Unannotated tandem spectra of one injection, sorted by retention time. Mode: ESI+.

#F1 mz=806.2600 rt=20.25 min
MZ	Relative %
163.060	3
184.074	2
223.064	3
237.079	100
238.080	28
239.076	25
311.098	6
312.098	3
313.095	2

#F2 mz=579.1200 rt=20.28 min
MZ	Relative %
221.112	52
222.162	19
223.089	21
240.150	12
281.102	27
283.074	23
297.108	16
301.022	13
355.099	31
356.039	32
357.008	100
415.037	20
416.176	21
417.073	93
490.223	8
491.079	31
519.423	9
570.980	9

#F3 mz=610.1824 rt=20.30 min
MZ	Relative %
147.066	4
149.045	15
221.084	31
225.043	2
239.095	10
266.999	9
281.051	20
285.010	20
299.062	14
326.966	3
344.977	3
355.070	100
400.984	15
415.037	11
418.995	5
489.055	2

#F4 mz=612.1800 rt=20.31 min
MZ	Relative %
149.045	22
221.084	30
222.085	11
223.080	13
239.095	10
266.999	10
281.051	15
283.048	14
285.009	17
286.010	7
287.007	15
299.062	13
301.059	11
355.070	56
356.070	40
357.067	100
402.983	15
417.035	11

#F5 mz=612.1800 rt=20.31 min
MZ	Relative %
221.045	5
223.042	2
281.100	4
281.974	2
283.071	3
355.037	52
356.037	35
357.030	100
371.023	2
373.005	4
579.122	5
594.929	3

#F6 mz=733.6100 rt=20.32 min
MZ	Relative %
125.000	2
184.073	100
185.077	27
186.078	10

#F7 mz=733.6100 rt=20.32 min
MZ	Relative %
184.049	100
185.026	24
185.986	10
609.604	2
715.548	20

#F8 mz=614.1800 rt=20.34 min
MZ	Relative %
149.045	35
151.041	19
221.084	32
222.085	15
223.080	35
268.996	22
283.049	24
285.009	17
286.010	17
287.007	30
301.058	17
355.070	24
356.070	24
357.067	100
358.068	42
359.065	67
402.981	19
404.979	25

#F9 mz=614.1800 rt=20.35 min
MZ	Relative %
221.122	3
223.074	7
268.955	2
283.023	6
284.028	3
285.003	2
355.112	16
356.046	25
357.019	100
358.011	51
359.008	67
373.149	3
375.077	2
418.987	2
580.105	2
581.103	8
596.811	5

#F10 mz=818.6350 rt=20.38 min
MZ	Relative %
183.965	17
504.161	3
552.397	3
578.351	3
758.769	3
759.543	23
760.560	100
782.485	2

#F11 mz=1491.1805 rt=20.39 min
MZ	Relative %
713.514	2
731.532	50
732.549	43
745.660	2
746.602	3
760.518	80
761.511	73
774.544	7
775.557	7
943.572	81
944.585	100

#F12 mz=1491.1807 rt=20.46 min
MZ	Relative %
730.766	3
731.585	50
745.595	3
760.559	91
774.598	8
884.548	2
943.587	100

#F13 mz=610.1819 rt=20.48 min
MZ	Relative %
147.066	6
149.045	23
167.055	2
221.084	38
225.043	3
239.095	13
266.999	17
281.051	25
285.010	35
299.061	20
326.966	4
344.977	5
355.070	100
400.984	20
415.037	10
418.995	7

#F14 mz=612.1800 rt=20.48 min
MZ	Relative %
149.045	23
221.084	39
222.085	9
223.081	17
239.095	11
266.999	10
281.051	15
283.048	13
285.010	19
286.009	9
287.007	12
299.062	11
301.059	9
355.070	65
356.070	37
357.067	100
402.982	21
417.035	12

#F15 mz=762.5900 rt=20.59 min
MZ	Relative %
183.975	100
184.961	29
185.963	11
378.168	3

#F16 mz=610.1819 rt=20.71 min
MZ	Relative %
147.066	4
149.045	15
221.084	32
225.043	2
239.095	10
266.999	11
281.051	19
285.010	20
299.062	13
326.965	2
344.976	3
355.070	100
400.984	15
415.037	11
418.995	4
489.056	3

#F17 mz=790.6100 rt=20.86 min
MZ	Relative %
125.000	3
184.073	100
185.077	40
186.078	41
187.081	7

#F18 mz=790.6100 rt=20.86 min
MZ	Relative %
184.024	100
185.011	45
186.014	40
186.997	9
526.346	2

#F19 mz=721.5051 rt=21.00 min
MZ	Relative %
184.202	100
270.173	16
475.301	14
578.714	17
580.622	60
592.263	31
596.476	14
597.616	24
598.218	40
605.552	11
635.721	11
654.657	17
661.673	25
663.557	38
665.225	15
682.953	17
703.701	36
704.828	20

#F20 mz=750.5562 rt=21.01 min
MZ	Relative %
95.084	5
121.101	5
121.955	5
144.913	5
146.982	100
147.985	5
184.073	39
222.989	5
252.812	5
361.276	7
387.290	29
390.279	6
551.335	7
603.525	10
604.538	24
625.520	17
626.522	41
658.676	5

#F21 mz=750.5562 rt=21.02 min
MZ	Relative %
183.974	8
359.302	3
361.331	5
364.179	19
387.292	9
390.194	18
392.198	10
603.559	4
604.525	4
609.361	5
625.461	100
626.443	85
651.594	2
663.382	13
706.667	3
707.561	3
732.576	6

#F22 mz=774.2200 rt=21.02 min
MZ	Relative %
184.011	100
207.074	3
237.044	66
281.017	5
311.083	8
355.074	4
371.042	4
385.135	3
429.130	13
503.000	25
649.490	7
724.995	5
731.457	5
741.054	7
757.122	2

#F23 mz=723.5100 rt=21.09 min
MZ	Relative %
184.119	7
185.062	5
279.114	4
486.369	3
576.635	5
577.533	4
581.829	4
582.638	7
598.424	18
599.480	100
618.339	3
625.442	18
663.411	20
664.306	33
679.459	5
705.258	18
706.395	9
723.504	12

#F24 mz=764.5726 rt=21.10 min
MZ	Relative %
91.054	3
95.085	3
102.128	100
105.070	3
107.086	3
119.085	3
133.101	3
145.100	2
184.073	34
185.077	11
186.077	8
280.299	4
343.194	2
344.200	3
361.274	9
378.276	8
387.289	42
404.293	5

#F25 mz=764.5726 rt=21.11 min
MZ	Relative %
184.062	8
185.090	2
343.184	2
361.200	11
378.246	100
387.260	50
404.273	51
480.211	2
623.517	11
705.514	5
721.398	3
746.615	23
747.558	6

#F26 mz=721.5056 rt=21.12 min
MZ	Relative %
184.073	100
185.077	28
186.078	19
495.234	2

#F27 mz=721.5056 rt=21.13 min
MZ	Relative %
184.076	100
184.998	23
185.975	12
240.190	2
283.270	3
388.146	2
478.359	3
479.380	5
480.384	4
481.344	3
574.455	3
597.389	4
602.366	3
677.437	3
694.438	3
704.510	3

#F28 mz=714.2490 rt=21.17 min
MZ	Relative %
206.982	6
223.053	3
236.994	100
311.046	15
354.995	8
371.021	12
378.186	2
385.017	6
428.988	2
444.995	6
459.010	5
533.061	3
607.149	2

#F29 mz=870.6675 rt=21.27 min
MZ	Relative %
184.057	6
811.752	11
812.587	100

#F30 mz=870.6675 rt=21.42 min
MZ	Relative %
490.312	9
528.276	3
563.472	3
811.332	20
812.483	100
818.544	2
824.666	5
834.574	4
851.580	4
852.834	4

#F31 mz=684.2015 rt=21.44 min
MZ	Relative %
147.066	8
149.045	29
207.032	9
221.085	47
223.064	6
225.043	28
239.095	14
266.999	10
281.051	18
285.010	18
299.062	14
341.018	100
355.070	69
359.029	73
400.985	17
418.995	5
429.089	43
475.004	8

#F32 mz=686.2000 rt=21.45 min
MZ	Relative %
149.045	54
221.085	75
223.080	23
225.043	44
239.095	22
281.051	24
285.010	24
341.018	95
342.018	54
343.016	100
355.070	66
356.071	39
357.068	74
359.029	70
360.029	43
361.026	76
429.089	27
431.087	56

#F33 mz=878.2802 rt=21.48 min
MZ	Relative %
237.078	24
311.122	4
533.120	3
607.147	8
828.368	15
829.186	100

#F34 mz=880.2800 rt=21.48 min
MZ	Relative %
163.061	5
207.068	2
223.064	4
237.079	100
238.080	26
239.076	22
311.098	6
312.099	2
313.095	2

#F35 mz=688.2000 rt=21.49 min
MZ	Relative %
223.209	2
341.083	5
342.082	5
343.067	18
344.055	7
345.054	7
355.117	7
356.079	8
357.098	22
358.083	11
359.087	12
361.009	4
429.094	16
430.110	26
431.100	100
432.093	59
433.084	83
449.199	3

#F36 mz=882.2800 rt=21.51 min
MZ	Relative %
237.111	15
238.080	7
239.055	8
609.247	3
611.172	3
831.342	3
832.588	28
833.204	100

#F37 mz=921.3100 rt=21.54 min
MZ	Relative %
490.388	12
492.455	4
507.313	3
517.330	6
615.395	4
754.573	5
782.556	5
791.646	14
835.631	100
836.714	57
858.076	8
861.576	14
862.578	19
867.798	4
883.617	12
888.870	6
903.373	7
904.705	3

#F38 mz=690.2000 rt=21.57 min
MZ	Relative %
149.045	38
151.042	34
221.084	31
222.085	21
223.081	48
227.040	32
343.015	90
344.016	70
345.013	100
346.013	38
357.067	55
358.068	55
359.065	76
360.060	23
361.027	72
362.025	51
363.024	91
433.084	51

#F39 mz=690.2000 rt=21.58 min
MZ	Relative %
342.935	8
343.904	8
344.906	14
345.954	4
356.038	4
356.948	14
358.054	9
358.982	15
360.058	5
361.026	5
362.171	2
362.988	4
430.014	4
430.972	37
432.018	42
432.948	100
433.942	44
434.970	43

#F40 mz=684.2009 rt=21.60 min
MZ	Relative %
147.066	9
149.045	30
207.032	8
221.084	45
223.064	7
225.043	29
239.095	16
266.999	8
281.051	18
285.010	18
299.062	15
341.018	100
355.070	72
359.029	75
400.984	18
418.995	5
429.088	44
475.003	9

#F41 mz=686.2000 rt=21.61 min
MZ	Relative %
149.045	60
221.084	78
223.079	25
225.043	43
239.095	20
281.052	27
341.017	95
342.018	52
343.015	100
355.070	67
356.071	45
357.067	85
359.029	72
360.029	42
361.026	81
402.982	21
429.088	28
431.086	55

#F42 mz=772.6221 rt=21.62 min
MZ	Relative %
183.986	100
184.996	6
197.998	15
630.553	6
631.466	18
754.683	2

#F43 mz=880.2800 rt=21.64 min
MZ	Relative %
237.116	21
238.160	4
239.029	5
607.149	3
608.254	2
609.251	4
829.257	3
830.635	35
831.245	100

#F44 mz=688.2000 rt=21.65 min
MZ	Relative %
223.237	3
283.006	5
297.157	3
342.143	4
343.096	18
344.116	8
345.016	10
355.164	5
356.071	9
357.066	25
358.150	9
359.056	12
429.152	12
430.077	29
431.070	100
432.078	70
433.073	98
447.194	4

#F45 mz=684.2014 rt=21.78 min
MZ	Relative %
147.066	9
149.045	32
207.032	10
221.084	46
223.064	7
225.043	30
239.095	14
266.999	9
281.051	20
285.010	20
299.062	14
341.018	100
355.070	64
359.028	77
400.984	17
418.995	4
429.088	30
475.002	7

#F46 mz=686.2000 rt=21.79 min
MZ	Relative %
149.045	52
221.084	62
223.079	20
225.043	46
239.095	20
281.051	22
285.009	23
341.017	94
342.018	52
343.015	100
355.069	57
356.069	28
357.067	66
359.029	72
360.028	40
361.026	65
402.984	19
431.086	37

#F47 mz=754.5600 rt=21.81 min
MZ	Relative %
295.246	2
361.249	17
362.244	28
363.246	18
392.284	71
393.280	100
394.263	55
613.501	5
735.561	4
736.530	28

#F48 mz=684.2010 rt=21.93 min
MZ	Relative %
147.066	8
149.045	28
207.032	9
221.084	47
223.063	6
225.043	29
239.095	15
266.999	10
281.051	18
285.010	17
299.061	13
341.018	100
355.070	66
359.028	74
400.984	17
418.995	5
429.088	40
475.003	7

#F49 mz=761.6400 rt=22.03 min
MZ	Relative %
183.996	100
184.994	34
185.988	12
742.558	4
743.646	20

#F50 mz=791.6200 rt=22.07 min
MZ	Relative %
125.000	3
184.073	100
185.077	30
186.078	20

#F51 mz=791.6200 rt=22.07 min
MZ	Relative %
183.994	100
184.992	30
186.000	19
732.508	2
762.303	5
781.933	3

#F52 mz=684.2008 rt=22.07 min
MZ	Relative %
147.066	9
149.045	33
207.032	10
221.084	48
223.064	6
225.043	28
239.095	14
266.999	10
281.051	17
285.010	21
299.062	14
341.018	100
355.070	62
359.029	73
400.984	16
418.995	5
429.089	33
475.003	7

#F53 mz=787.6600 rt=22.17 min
MZ	Relative %
184.019	100
185.064	23
186.069	10
769.558	23

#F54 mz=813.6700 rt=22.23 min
MZ	Relative %
184.005	100
185.022	24
185.994	9
753.571	3
794.755	8
795.661	26

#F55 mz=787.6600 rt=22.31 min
MZ	Relative %
183.981	100
184.991	25
186.069	8
768.632	3
769.569	23

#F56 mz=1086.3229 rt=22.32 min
MZ	Relative %
249.029	5
266.935	12
268.986	5
281.016	27
284.826	4
298.941	4
341.043	18
355.021	97
359.057	5
370.992	11
415.021	8
428.969	72
445.023	10
503.029	51
577.075	12
1035.436	5
1036.959	100
1050.967	20

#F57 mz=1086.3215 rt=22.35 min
MZ	Relative %
280.929	41
300.212	17
340.937	48
355.036	100
356.037	48
357.019	54
358.944	18
371.051	19
415.066	17
429.098	91
430.077	25
431.055	55
504.101	30
505.051	43
1037.870	59
1038.648	51
1039.265	77
1053.234	41

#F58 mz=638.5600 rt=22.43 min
MZ	Relative %
337.356	6
338.242	14
339.266	19
340.240	17
341.229	14
601.470	3
603.434	100
620.571	8
621.496	87

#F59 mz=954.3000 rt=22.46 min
MZ	Relative %
163.060	4
207.068	3
223.064	5
237.079	100
238.080	25
239.076	19
311.098	6
312.099	2

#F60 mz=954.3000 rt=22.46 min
MZ	Relative %
237.024	16
238.046	5
239.029	3
311.098	2
609.125	3
682.206	2
683.111	5
903.033	2
904.281	23
905.166	100

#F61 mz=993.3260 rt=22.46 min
MZ	Relative %
512.360	19
751.522	14
767.766	14
811.586	16
833.745	23
834.528	18
877.856	24
930.643	15
933.595	17
934.602	22
935.974	14
946.670	16
955.897	23
957.480	19
961.910	15
974.448	13
975.494	100
976.646	51

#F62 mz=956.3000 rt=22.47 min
MZ	Relative %
163.061	5
207.069	2
223.064	5
225.058	2
237.080	100
238.080	41
239.076	50
240.078	9
241.072	3
311.098	5
312.099	3
313.096	4

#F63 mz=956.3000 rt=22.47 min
MZ	Relative %
237.008	11
238.003	5
239.000	6
683.117	3
684.151	4
685.133	4
904.997	3
906.165	32
907.127	100

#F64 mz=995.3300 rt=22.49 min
MZ	Relative %
365.065	24
377.207	12
534.682	20
555.272	36
680.392	19
712.597	51
764.008	25
818.679	14
819.757	30
833.736	100
859.602	36
863.705	20
893.833	15
907.130	21
926.277	25
936.769	59
952.207	18
953.608	62

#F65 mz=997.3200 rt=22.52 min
MZ	Relative %
428.289	32
433.189	71
441.305	21
503.431	19
555.320	42
648.170	47
677.384	80
710.528	16
733.415	35
756.494	22
851.478	31
897.970	36
912.639	100
913.589	24
937.755	22
939.126	30
978.946	92
979.988	31

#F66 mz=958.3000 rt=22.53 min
MZ	Relative %
236.989	7
238.018	5
239.015	7
239.975	2
685.111	4
686.104	2
687.147	3
907.400	5
908.326	25
909.154	100

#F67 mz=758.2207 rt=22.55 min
MZ	Relative %
147.066	16
149.045	62
167.056	8
207.033	9
221.084	51
225.043	30
239.095	15
281.051	100
285.010	13
299.062	72
326.966	12
341.018	71
344.977	15
355.070	48
359.029	53
415.037	60
429.089	19
475.004	8

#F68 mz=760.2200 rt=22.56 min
MZ	Relative %
149.045	91
221.084	59
225.043	37
281.051	100
282.051	43
283.048	49
299.062	65
300.062	28
301.059	32
341.018	57
342.018	33
343.016	42
355.070	38
357.068	32
359.028	38
361.026	35
415.037	38
417.035	51

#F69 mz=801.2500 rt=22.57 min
MZ	Relative %
184.042	100
185.005	16
782.689	22
783.641	3

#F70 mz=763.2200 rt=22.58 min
MZ	Relative %
149.045	100
151.041	46
184.073	66
221.084	49
223.081	44
281.051	55
282.052	57
283.048	92
284.048	55
300.062	41
301.059	64
343.015	57
344.015	52
357.067	41
361.026	50
417.034	40
418.035	53
638.584	60

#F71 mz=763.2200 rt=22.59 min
MZ	Relative %
281.055	59
282.049	64
283.037	100
284.056	60
285.041	32
301.023	20
343.009	20
431.034	46
432.060	52
433.060	39
434.018	23
504.112	21
505.068	58
506.067	94
507.072	83
508.070	70
638.573	46
639.582	19

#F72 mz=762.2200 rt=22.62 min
MZ	Relative %
147.066	34
149.045	100
151.041	34
221.085	49
223.081	41
225.043	35
281.051	75
282.052	43
283.048	91
299.062	51
301.060	61
341.018	33
342.018	33
343.016	66
357.068	48
361.027	53
417.035	60
419.033	35

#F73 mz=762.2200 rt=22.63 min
MZ	Relative %
281.046	64
282.078	44
283.042	100
284.088	30
298.951	15
301.137	16
343.026	20
357.042	22
429.212	21
430.232	15
431.078	61
432.137	30
433.043	38
504.090	25
505.072	81
506.078	59
507.063	79
638.651	17

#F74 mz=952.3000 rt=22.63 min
MZ	Relative %
237.034	21
311.049	3
607.070	5
681.098	9
902.499	20
903.166	100

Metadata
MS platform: LTQ Velos ETD
Study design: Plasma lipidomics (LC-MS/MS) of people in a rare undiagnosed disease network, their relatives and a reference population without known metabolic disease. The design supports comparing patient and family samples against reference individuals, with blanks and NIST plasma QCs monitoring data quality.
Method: LC-MS/MS lipidomics positive mode
Run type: pooled QC
Data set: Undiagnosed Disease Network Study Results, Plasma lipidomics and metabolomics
